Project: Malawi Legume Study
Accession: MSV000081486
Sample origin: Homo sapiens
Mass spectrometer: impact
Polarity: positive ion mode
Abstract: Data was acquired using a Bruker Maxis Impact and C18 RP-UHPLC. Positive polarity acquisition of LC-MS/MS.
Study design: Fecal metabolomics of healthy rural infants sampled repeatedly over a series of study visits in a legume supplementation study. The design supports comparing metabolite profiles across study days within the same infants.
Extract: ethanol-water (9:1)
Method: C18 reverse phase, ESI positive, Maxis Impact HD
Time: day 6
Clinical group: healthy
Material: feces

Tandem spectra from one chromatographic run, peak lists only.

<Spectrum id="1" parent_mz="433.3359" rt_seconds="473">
<mz>433.3341 226.9550 158.9563 263.1299 431.0263 228.9637 269.1328 131.0898 299.1508 263.8678 313.1915 165.0905 177.1197 233.0780 301.0158 264.8607 312.3083 431.1590</mz>
<rel_int>100 21 11 9 8 8 8 7 6 6 6 6 6 6 6 5 5 5</rel_int>
</Spectrum>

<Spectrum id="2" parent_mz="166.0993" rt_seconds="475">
<mz>166.1009 124.0879 150.0688 149.0960 125.0928 84.0418 124.0582 92.0516 126.0600 125.0645</mz>
<rel_int>100 78 8 7 6 6 4 4 4 4</rel_int>
</Spectrum>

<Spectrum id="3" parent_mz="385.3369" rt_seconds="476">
<mz>265.2581 283.2689 103.0792 247.2443 177.1720 163.1520 121.1073 383.2913 185.1591 129.0906 383.3345 143.0835 266.2601 139.1167 109.1070 227.2040 104.0807 167.1479</mz>
<rel_int>100 35 22 21 19 18 15 15 15 11 11 11 10 10 10 10 9 9</rel_int>
</Spectrum>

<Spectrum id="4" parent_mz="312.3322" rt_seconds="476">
<mz>312.3293 149.0608 279.1268 270.2920 242.8490 290.1098 216.8834 247.2431 271.2897 269.2165 185.8883 164.0818 127.1140 181.0847 262.2304 176.0336 270.2745</mz>
<rel_int>100 14 6 6 5 5 4 4 4 4 4 4 3 3 3 3 3</rel_int>
</Spectrum>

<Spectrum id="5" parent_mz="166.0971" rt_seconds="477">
<mz>124.0905 166.1008 125.0834 148.0905 107.0628 81.0448 126.1050 149.0860 123.0939 141.0682 84.0475 125.1106</mz>
<rel_int>100 80 20 18 7 5 5 4 3 3 3 3</rel_int>
</Spectrum>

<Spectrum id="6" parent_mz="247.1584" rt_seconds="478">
<mz>124.0895 123.0943 183.1114 221.1590 148.0721 165.1130 107.9675 186.1062 212.1473 116.9646 161.0471 163.0985 188.1210 121.1076 162.1057</mz>
<rel_int>100 11 8 6 6 6 5 5 5 5 5 4 4 3 3</rel_int>
</Spectrum>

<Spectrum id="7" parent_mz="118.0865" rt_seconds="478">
<mz>118.0880 118.1248 117.2629</mz>
<rel_int>100 28 5</rel_int>
</Spectrum>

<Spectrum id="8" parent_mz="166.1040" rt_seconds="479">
<mz>166.1012 124.0902 148.0895 125.0737 84.0458 80.9482 107.0620 149.0989 125.0497 85.0379 107.9650 140.0908</mz>
<rel_int>100 70 12 6 5 5 5 4 3 3 3 3</rel_int>
</Spectrum>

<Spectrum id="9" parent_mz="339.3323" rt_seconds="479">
<mz>337.1108 96.0913 275.2902 293.2867 116.9746 135.1232 303.1610 242.0780 149.1333 293.1632 81.0677 337.7842 337.1819 295.1738 189.0067 265.2569 289.2686 266.2739</mz>
<rel_int>100 8 5 5 5 5 5 4 4 4 4 4 4 4 3 3 3 3</rel_int>
</Spectrum>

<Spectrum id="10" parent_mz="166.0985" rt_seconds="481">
<mz>124.0889 166.1000 149.0865 125.0726 125.0878 84.0816 148.0921 83.0595</mz>
<rel_int>100 93 10 9 9 5 4 3</rel_int>
</Spectrum>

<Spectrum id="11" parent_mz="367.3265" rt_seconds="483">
<mz>367.3243 365.1453 209.0868 168.0436 365.3002 95.0908 97.1057 81.0722 167.0505 179.0616 330.2127 161.1115 181.0591 319.1997 123.0445 268.2989 365.2441 83.0872</mz>
<rel_int>100 22 3 3 3 3 2 2 2 2 2 2 2 2 2 2 2 2</rel_int>
</Spectrum>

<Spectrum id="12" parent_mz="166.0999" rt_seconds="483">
<mz>124.0897 166.1010 125.0966 148.0928 81.0437 149.0985 150.0686 129.0371 83.0621 151.0159 149.0678 123.0919</mz>
<rel_int>100 91 16 10 7 5 5 5 4 3 3 2</rel_int>
</Spectrum>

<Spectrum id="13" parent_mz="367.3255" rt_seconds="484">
<mz>367.3273 365.1420 365.1948 123.0446 163.1213 113.0596 160.1225 302.1870 307.0599 364.8223 184.8904 349.3177 309.1825 253.1107 319.2021 181.1232 138.1067 185.1443</mz>
<rel_int>100 21 3 2 2 2 2 2 2 2 2 2 2 1 1 1 1 1</rel_int>
</Spectrum>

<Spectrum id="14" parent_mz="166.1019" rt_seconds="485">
<mz>124.0893 166.1017 125.0851 148.0899 107.0637 84.0500 93.0266 124.1305 149.0460 151.0998 116.1309 137.1081 83.0571</mz>
<rel_int>100 88 15 12 9 8 6 5 5 5 4 3 3</rel_int>
</Spectrum>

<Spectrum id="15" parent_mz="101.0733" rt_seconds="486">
<mz>101.0717 83.0875</mz>
<rel_int>100 4</rel_int>
</Spectrum>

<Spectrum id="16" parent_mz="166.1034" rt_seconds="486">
<mz>124.0888 166.1004 125.0766 148.0903 149.0905 82.0658 107.0572 148.0532</mz>
<rel_int>100 91 15 5 4 4 3 3</rel_int>
</Spectrum>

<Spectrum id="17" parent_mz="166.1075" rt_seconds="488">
<mz>124.0905 125.0928 125.0711 148.0917 127.0628 149.0874 82.0249 124.0591 151.0112 83.0598 120.0583 109.0413 150.0693 122.0885</mz>
<rel_int>100 20 8 7 4 4 4 3 3 3 3 3 3 2</rel_int>
</Spectrum>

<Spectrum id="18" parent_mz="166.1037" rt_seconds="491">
<mz>166.1026 124.0891 125.0762 107.0582 84.0443 148.0913 164.1230 140.0838 150.0650 83.0888 85.0340 126.0720 123.0919</mz>
<rel_int>100 84 16 6 5 5 4 4 2 2 2 2 2</rel_int>
</Spectrum>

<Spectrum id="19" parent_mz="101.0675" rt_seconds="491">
<mz>101.0736 100.1135 100.0809 101.1165</mz>
<rel_int>100 17 14 12</rel_int>
</Spectrum>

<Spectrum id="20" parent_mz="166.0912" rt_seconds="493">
<mz>124.0895 125.0855 148.0886 84.0440 100.8967 160.9844 123.0695 138.0954 124.0550</mz>
<rel_int>100 8 6 6 4 4 3 2 2</rel_int>
</Spectrum>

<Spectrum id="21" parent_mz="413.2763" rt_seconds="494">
<mz>413.2765 109.1047 189.0238 127.1211 301.1524 181.0968 202.9062 235.9608 346.2627 243.9474 125.0956 306.3246 140.9739 189.1248 241.9853 326.3089 161.1303 190.0166</mz>
<rel_int>100 30 9 8 6 6 6 5 5 4 4 4 4 4 4 4 3 3</rel_int>
</Spectrum>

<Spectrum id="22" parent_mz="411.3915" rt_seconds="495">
<mz>109.1025 127.1143 409.3330 267.2715 110.1052 343.2258 109.0808 411.3934 253.1457 396.4333 376.3369 75.0260 97.1024 393.2493 211.0514 400.8558 99.1170 264.1534</mz>
<rel_int>100 23 15 13 6 5 5 4 4 4 4 4 4 4 4 4 3 3</rel_int>
</Spectrum>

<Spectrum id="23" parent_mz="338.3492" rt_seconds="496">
<mz>338.3512 97.1029 303.3096 321.2927 111.1193 83.0859 95.0873 191.1852 128.1125 142.1295 97.0637 321.3332 100.0765 165.1660 121.1040 167.1579 125.1451 135.1184</mz>
<rel_int>100 9 9 9 9 9 7 5 5 5 5 5 4 4 4 4 4 4</rel_int>
</Spectrum>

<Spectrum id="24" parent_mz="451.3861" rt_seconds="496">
<mz>451.3850 449.3100 128.9560 140.0706 163.0800 90.9782 254.0539 405.3544 243.9539 133.0921 158.9713 187.0365 284.1174 361.2874 272.1333 95.0654 141.1345 241.9756</mz>
<rel_int>100 10 8 8 8 7 6 6 6 6 6 6 6 6 5 5 5 5</rel_int>
</Spectrum>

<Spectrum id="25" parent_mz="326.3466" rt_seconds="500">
<mz>326.3495 90.9801 284.2965 285.3000 269.1424 283.1409 163.1591 239.0900 309.2754 228.8972 149.1391 240.1182 249.1355 189.0322 261.9038 169.0531 223.2142 246.9151</mz>
<rel_int>100 16 11 9 7 7 6 6 6 5 5 5 5 5 5 5 5 4</rel_int>
</Spectrum>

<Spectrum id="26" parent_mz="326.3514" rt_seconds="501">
<mz>326.3476 90.9779 181.0897 193.0945 293.2506 77.0049 190.0222 211.0491 263.2502 80.9465 95.0852 324.1653 176.9817 209.0524 241.0897 261.8948 268.9325 266.2753</mz>
<rel_int>100 11 9 8 7 7 7 7 7 6 6 6 6 6 6 6 6 5</rel_int>
</Spectrum>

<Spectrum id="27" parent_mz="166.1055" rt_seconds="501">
<mz>124.0887 151.0198 148.0892 125.0863 125.0779 84.0457 109.1015 107.0621 121.1014 85.0620 123.0937 123.0675 148.0543</mz>
<rel_int>100 11 11 7 7 6 4 4 4 3 3 3 3</rel_int>
</Spectrum>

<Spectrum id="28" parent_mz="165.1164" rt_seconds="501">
<mz>124.0883 165.1180 148.0902 107.0623 125.0876 150.0863 119.9450 84.0461 143.0979 150.0482 147.0929 84.0652</mz>
<rel_int>100 48 29 12 10 9 8 7 6 5 5 4</rel_int>
</Spectrum>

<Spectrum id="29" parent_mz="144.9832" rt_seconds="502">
<mz>121.9691 144.9843 104.0470 87.0202 104.9545 85.0388 123.9648 122.9761 103.9577</mz>
<rel_int>100 32 13 8 6 4 4 4 3</rel_int>
</Spectrum>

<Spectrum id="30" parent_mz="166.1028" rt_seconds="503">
<mz>166.1013 124.0906 125.0725 123.0942 148.0895 138.0687 142.9733 150.1106 125.0481 125.0932 85.0269 150.0689</mz>
<rel_int>100 82 6 4 4 3 3 2 2 2 2 2</rel_int>
</Spectrum>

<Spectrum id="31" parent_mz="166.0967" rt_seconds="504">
<mz>124.0901 125.0933 83.0624 148.0947 107.0624 84.0469 151.0135 126.0834 131.0933 125.0717 120.0818</mz>
<rel_int>100 10 6 6 5 5 3 3 3 3 2</rel_int>
</Spectrum>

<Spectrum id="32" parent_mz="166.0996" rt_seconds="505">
<mz>166.1026 124.0901 125.0770 107.0622 148.0914 151.0086 81.0452 125.0472 109.0755 149.0066 148.0707 150.0928 84.0453 152.0062 98.0816 83.0620 150.0696 164.0716</mz>
<rel_int>100 67 7 4 4 3 2 2 2 2 2 2 2 2 2 1 1 1</rel_int>
</Spectrum>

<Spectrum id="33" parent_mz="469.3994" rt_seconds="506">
<mz>469.3956 467.8246 466.5378 85.0316 168.0451 320.9075 435.4509 429.1689 466.8070 264.2755 123.0472 307.1153 107.0880 295.9173 313.0211 428.3745 467.7780 294.3239</mz>
<rel_int>100 18 18 11 10 10 10 10 10 9 8 8 8 8 7 7 7 7</rel_int>
</Spectrum>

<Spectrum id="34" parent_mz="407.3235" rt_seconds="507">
<mz>407.3259 255.0815 405.3536 357.3493 405.1830 161.0824 277.1216 97.0294 133.9825 237.1507 369.1252 349.2248 123.0440 183.1601 237.1190 274.9001 352.3689 361.3289</mz>
<rel_int>100 12 12 10 10 9 8 8 8 8 8 7 7 7 7 7 7 7</rel_int>
</Spectrum>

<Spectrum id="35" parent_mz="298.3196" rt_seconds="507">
<mz>298.3178 184.8951 83.0871 139.1206 157.9992 214.1117 185.8947 253.2515 90.9761 143.0358 149.1359 171.1002 216.1319 125.0725 187.0799 296.1931 252.8685 282.1363</mz>
<rel_int>100 18 4 3 3 3 3 3 3 3 3 3 3 2 2 2 2 2</rel_int>
</Spectrum>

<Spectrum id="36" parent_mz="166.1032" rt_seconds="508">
<mz>166.1011 124.0905 125.0722 84.0481 124.0653 148.0914 81.0722 123.0815</mz>
<rel_int>100 69 8 6 5 4 2 2</rel_int>
</Spectrum>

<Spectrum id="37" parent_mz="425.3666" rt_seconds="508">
<mz>423.2108 284.8183 190.9139 185.8988 176.1523 298.1245 163.0735 197.0792 115.0857 239.1864 101.0607 254.9910 267.0967 237.1208 256.0560 281.1052 290.0959 406.2239</mz>
<rel_int>100 77 52 49 46 44 41 41 39 39 38 38 38 36 36 36 36 36</rel_int>
</Spectrum>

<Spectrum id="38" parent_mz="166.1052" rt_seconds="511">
<mz>124.0875 125.0716 84.0477 148.0872 83.0594 151.0100 80.9453 107.0595 152.0166 160.9778 94.1016 149.0924 125.0401</mz>
<rel_int>100 12 6 6 4 4 4 3 3 3 3 3 2</rel_int>
</Spectrum>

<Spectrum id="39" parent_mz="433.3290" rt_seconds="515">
<mz>226.9552 431.3452 185.8833 431.3863 90.9760 224.0649 313.1760 156.1156 370.2816 184.8898 155.0097 226.9289 123.0676 162.0560 149.0872 123.0375 225.1812 431.2695</mz>
<rel_int>100 70 61 58 55 53 53 51 51 48 45 45 42 42 41 39 39 39</rel_int>
</Spectrum>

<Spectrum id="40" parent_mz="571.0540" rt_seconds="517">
<mz>571.0593 273.1890 175.1295 283.2929 569.2848 568.3622 87.0446 527.3457 205.1109 83.0867 99.0849 322.2065 186.1247 327.1565 233.0799 367.1884 413.3294 85.0998</mz>
<rel_int>100 32 23 21 19 18 18 16 16 15 14 14 13 13 12 12 12 12</rel_int>
</Spectrum>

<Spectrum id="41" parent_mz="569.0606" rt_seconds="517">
<mz>264.2691 310.3115 285.2457 117.0932 305.8669 352.8057 302.7071 184.8954 193.0928 549.4915 161.0855 369.1840 116.0919 155.1827 163.0797 550.5583 252.2744 563.3867</mz>
<rel_int>100 98 92 85 84 81 68 63 56 56 53 52 50 50 50 48 47 47</rel_int>
</Spectrum>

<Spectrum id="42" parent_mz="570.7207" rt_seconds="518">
<mz>570.7201 117.0941 568.5646 81.0284 215.1491 282.2800 184.8927 568.3658 437.3830 561.2259 266.2888 568.4307 567.3792 234.1847 304.3063 266.9162 346.7947 561.9811</mz>
<rel_int>100 14 12 10 9 9 9 8 8 8 7 7 7 7 7 6 6 6</rel_int>
</Spectrum>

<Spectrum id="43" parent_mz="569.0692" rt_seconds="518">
<mz>175.1351 117.0955 285.2402 339.2859 255.1619 566.4823 438.2947 228.8208 549.4915 400.9153 215.1517 311.3016 340.2913 496.3606 311.2697 234.0232 302.2113 430.9044</mz>
<rel_int>100 72 64 58 55 55 52 48 48 46 43 42 40 39 37 36 36 36</rel_int>
</Spectrum>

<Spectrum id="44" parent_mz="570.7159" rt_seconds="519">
<mz>570.7186 244.1702 117.0893 186.1201 81.0340 233.1775 568.5697 371.2359 193.0811 264.2675 200.1329 568.3647 505.3503 200.0806 456.2743 568.4059 306.1707 568.3059</mz>
<rel_int>100 14 11 10 10 9 9 6 5 5 5 4 4 4 4 4 3 3</rel_int>
</Spectrum>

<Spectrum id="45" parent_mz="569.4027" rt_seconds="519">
<mz>117.0899 186.1243 286.2470 233.1777 302.2256 552.5419 340.2299 189.1647 215.1484 438.1833 548.5433 133.0824 87.0417 567.2659 101.0702 127.0166 549.4819 162.9983</mz>
<rel_int>100 55 50 45 40 38 35 34 34 33 33 32 31 31 30 30 30 29</rel_int>
</Spectrum>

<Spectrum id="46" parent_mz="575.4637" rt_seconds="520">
<mz>575.4675 573.4983 123.1178 573.3402 184.8865 414.7779 179.1801 352.8064 425.7357 295.2245 530.8738 517.4561 157.0730 296.2233 212.2026 376.3304 169.9874 377.3516</mz>
<rel_int>100 30 11 10 9 8 8 7 7 7 7 7 7 7 6 6 6 6</rel_int>
</Spectrum>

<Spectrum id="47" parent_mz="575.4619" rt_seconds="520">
<mz>575.4639 573.4933 295.2170 264.2681 123.0519 573.3765 297.2821 302.7025 526.8035 556.5510 428.1608 573.5775 158.9673 443.2359 306.0092 360.3375 184.9030 296.2256</mz>
<rel_int>100 19 11 8 6 6 5 5 4 4 4 4 4 4 4 4 4 4</rel_int>
</Spectrum>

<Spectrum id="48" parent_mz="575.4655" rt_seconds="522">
<mz>575.4660 573.4991 573.3594 504.4411 505.4462 321.2484 87.0436 195.9689 264.2731 444.2560 236.2370 381.2422 231.2239 504.1716 573.2464 329.1766 139.1134 321.2122</mz>
<rel_int>100 34 14 10 10 9 8 7 6 6 6 6 6 5 5 5 5 4</rel_int>
</Spectrum>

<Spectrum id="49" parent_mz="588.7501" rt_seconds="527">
<mz>117.0926 186.1269 215.1477 157.1024 331.2122 273.1917 586.4902 585.4773 305.2973 586.3535 529.4666 568.1920 312.2597 342.2468 426.2938 79.0537 81.0287 168.0215</mz>
<rel_int>100 56 46 37 37 33 31 31 25 25 22 22 21 21 21 20 20 20</rel_int>
</Spectrum>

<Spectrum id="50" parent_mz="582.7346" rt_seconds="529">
<mz>281.2489 263.2381 117.0894 179.1462 175.1334 245.2352 225.1853 181.0855 284.2874 580.3836 246.2307 135.1191 302.2060 193.1568 147.1140 264.2404 565.5760 180.1480</mz>
<rel_int>100 83 60 46 42 41 38 35 35 32 31 31 31 29 28 28 28 27</rel_int>
</Spectrum>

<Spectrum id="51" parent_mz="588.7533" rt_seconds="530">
<mz>117.0904 585.4794 175.1344 264.2668 286.8562 81.0331 115.0762 371.2459 215.1475 159.1208 586.5843 77.0577 311.1788 573.7181 543.9534</mz>
<rel_int>100 43 40 35 33 32 31 30 27 24 24 23 22 22 22</rel_int>
</Spectrum>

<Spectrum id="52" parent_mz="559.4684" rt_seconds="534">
<mz>559.4701 556.4699 342.7748 101.0711 264.2822 557.4395 177.1141 310.3124 502.3894 556.4213 539.3337 398.1524 557.2464 175.1375 305.2473 506.4107 515.3245 190.0036</mz>
<rel_int>100 5 5 5 4 4 4 3 3 3 3 3 3 3 3 3 3 2</rel_int>
</Spectrum>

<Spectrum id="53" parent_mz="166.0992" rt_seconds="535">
<mz>166.0979 124.0870 84.0427 125.0865 107.0620 126.0628 81.0414 124.0536 149.0687 80.9433 121.9762 148.0867 83.0632 122.0752</mz>
<rel_int>100 82 11 11 9 4 4 3 3 3 2 2 2 2</rel_int>
</Spectrum>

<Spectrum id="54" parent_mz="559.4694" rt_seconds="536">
<mz>559.4685 264.2693 557.2984 265.2720 203.1292 305.2466 556.8713 226.9564 556.5364 532.5372 556.4548 557.3633 212.2507 484.9873 151.0366 199.1475 282.2769 147.1128</mz>
<rel_int>100 14 5 5 5 3 3 3 3 3 3 3 3 3 3 3 3 2</rel_int>
</Spectrum>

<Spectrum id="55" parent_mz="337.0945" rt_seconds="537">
<mz>335.1758 295.1861 123.0390 236.1302 318.8751 169.0393 187.0394 177.1302 230.1282 233.1879 305.1346 203.1148 279.1934 335.1332 95.0857 277.1411 151.0034 167.1612</mz>
<rel_int>100 71 69 63 62 56 56 54 54 54 52 50 50 48 46 44 42 42</rel_int>
</Spectrum>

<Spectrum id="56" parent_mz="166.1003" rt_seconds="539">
<mz>166.0980 124.0863 125.0871 107.0560 125.0726 149.0730 154.9379 124.0398 148.0838 150.0704 108.0063 85.0383 86.0594 84.0438 150.1040 151.0161 83.0599</mz>
<rel_int>100 72 4 4 4 3 3 2 2 2 2 2 2 2 2 2 1</rel_int>
</Spectrum>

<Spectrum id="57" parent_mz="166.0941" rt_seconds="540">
<mz>166.0978 124.0873 148.0874 125.0763 84.0441 80.0451 81.0419 83.0601 149.0792 84.9376 102.8527 151.0111 83.0459 85.0390</mz>
<rel_int>100 88 10 7 6 2 2 2 2 2 2 2 2 1</rel_int>
</Spectrum>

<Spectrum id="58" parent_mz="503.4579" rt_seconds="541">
<mz>503.4552 501.2669 436.1325 255.1223 457.2794 220.0887 501.3015 501.8115 501.3655 111.0774 185.8869 406.4108 500.2776 309.8425 405.3302 489.0327 152.0809 493.3391</mz>
<rel_int>100 17 11 9 9 8 8 7 7 6 6 6 6 5 5 5 5 5</rel_int>
</Spectrum>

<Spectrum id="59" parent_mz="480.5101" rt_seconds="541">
<mz>480.5139 228.2298 257.2621 282.3084 137.0607 363.2733 477.2327 93.0689 174.0080 310.3072 407.1646 419.3215 113.0944 103.0757 163.0747 243.1316 276.0093 347.1555</mz>
<rel_int>100 9 8 7 6 6 6 6 6 6 6 6 5 5 5 5 5 5</rel_int>
</Spectrum>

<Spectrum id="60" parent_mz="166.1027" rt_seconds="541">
<mz>124.0868 125.0888 148.0891 125.0727 83.0598 84.0421 149.0926 124.0577 151.0672 107.0624 80.9492 108.9960 126.0729 108.0629 150.0795</mz>
<rel_int>100 10 7 6 4 4 3 2 2 2 1 1 1 1 1</rel_int>
</Spectrum>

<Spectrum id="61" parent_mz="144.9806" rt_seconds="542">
<mz>121.9660 144.9817 131.9631 123.9661 104.0471 85.0420 133.9593 86.0595 115.0572</mz>
<rel_int>100 32 16 4 3 2 1 1 1</rel_int>
</Spectrum>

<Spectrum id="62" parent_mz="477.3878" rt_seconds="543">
<mz>477.3932 475.3927 475.2949 431.3597 139.0416 263.0831 474.3474 297.0915 461.2467 228.2352 317.1676 82.9484 187.0782 216.9036 321.1296 423.2449 113.0513 132.9883</mz>
<rel_int>100 12 10 9 6 6 5 5 5 5 5 5 5 5 5 5 5 5</rel_int>
</Spectrum>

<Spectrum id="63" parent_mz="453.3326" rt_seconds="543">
<mz>453.3313 187.0380 265.2568 132.1051 205.0472 173.1568 445.7869 312.2146 112.1225 194.0361 201.1913 451.2069 237.2260 191.0622 149.1361 219.2119 293.1354 338.1521</mz>
<rel_int>100 94 21 14 13 12 12 11 11 11 11 11 10 10 9 9 9 9</rel_int>
</Spectrum>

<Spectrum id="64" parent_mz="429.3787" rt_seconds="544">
<mz>429.3736 427.3055 165.0897 427.2162 177.0898 234.1619 163.1106 149.0961 427.2689 341.1133 384.6659 226.9548 205.1248 359.1815 202.1322 371.4575 303.2273 141.0943</mz>
<rel_int>100 76 45 23 14 10 9 9 9 8 8 8 7 7 7 7 6 6</rel_int>
</Spectrum>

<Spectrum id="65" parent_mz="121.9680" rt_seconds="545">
<mz>121.9660 122.0961 122.0666 121.0725</mz>
<rel_int>100 84 35 14</rel_int>
</Spectrum>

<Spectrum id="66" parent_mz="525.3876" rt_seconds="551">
<mz>525.3856 325.2129 245.1524 327.2172 522.5903 523.5896 522.5153 523.4376 326.2121 523.2982 522.2032 139.0783 160.0508 226.9590 293.1522 186.8553 96.0156 386.9795</mz>
<rel_int>100 67 39 12 11 8 7 7 7 7 6 6 6 6 6 5 5 5</rel_int>
</Spectrum>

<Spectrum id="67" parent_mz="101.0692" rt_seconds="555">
<mz>101.0695 83.0810</mz>
<rel_int>100 5</rel_int>
</Spectrum>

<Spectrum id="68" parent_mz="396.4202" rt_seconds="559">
<mz>396.4243 158.9644 90.9780 226.9549 353.2433 190.0143 184.8867 165.0553 334.2115 364.1759 144.1342 394.2712 124.0377 87.9792 377.3232 374.0913 186.0874 310.1404</mz>
<rel_int>100 22 17 11 10 8 7 6 6 6 6 6 6 5 5 5 5 5</rel_int>
</Spectrum>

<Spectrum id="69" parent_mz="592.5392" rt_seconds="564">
<mz>589.5125 590.5145 311.2997 265.2523 312.2987 590.3873 262.2557 149.1339 130.0641 557.5413 248.2507 576.5699 187.1648 589.3162 588.5000 311.2637 247.2398 483.2759</mz>
<rel_int>100 38 35 10 10 9 8 8 7 7 7 6 6 6 6 6 6 5</rel_int>
</Spectrum>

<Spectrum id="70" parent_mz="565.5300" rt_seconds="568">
<mz>562.4881 563.4915 265.2542 561.4841 283.2654 311.2908 563.3763 562.3342 135.1169 157.1226 264.2657 563.5540 219.2129 516.3326 109.1002 562.3702 247.2400 97.1003</mz>
<rel_int>100 43 10 9 9 8 6 5 5 4 4 4 3 3 3 3 3 3</rel_int>
</Spectrum>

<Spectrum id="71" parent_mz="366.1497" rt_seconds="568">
<mz>140.9738 203.1509 252.8738 133.1064 152.1190 207.1462 236.2321 233.2318 308.1570 180.1669 364.2104 293.1287 363.3059 295.1584 309.1689 350.1800 179.0697 135.1104</mz>
<rel_int>100 94 92 86 83 83 83 81 81 78 78 72 69 67 64 61 58 56</rel_int>
</Spectrum>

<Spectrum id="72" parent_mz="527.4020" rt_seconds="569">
<mz>527.4072 250.2526 245.1480 506.4921 327.2275 507.5000 251.2572 224.2395 488.4770 236.2463 506.4452 524.8399 525.3085 507.4264 218.0985 476.4924 268.2665 525.4556</mz>
<rel_int>100 67 34 34 31 26 25 13 13 12 12 11 10 9 8 8 7 7</rel_int>
</Spectrum>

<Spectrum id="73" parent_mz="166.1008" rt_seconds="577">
<mz>166.0985 124.0870 125.0807 84.0424 148.0909 125.1073 107.0605 104.9916 149.0697 124.0501 120.0826 126.0772 150.0785 150.0937 97.0734 123.0785 123.0558 83.0582</mz>
<rel_int>100 94 10 8 6 5 4 3 3 2 2 2 2 2 2 1 1 1</rel_int>
</Spectrum>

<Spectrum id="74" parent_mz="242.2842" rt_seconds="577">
<mz>242.2870 90.9771 85.1024 172.9925 224.1231 189.1212 174.0190 199.1139 135.0829 219.0251</mz>
<rel_int>100 14 11 7 6 5 4 4 4 4</rel_int>
</Spectrum>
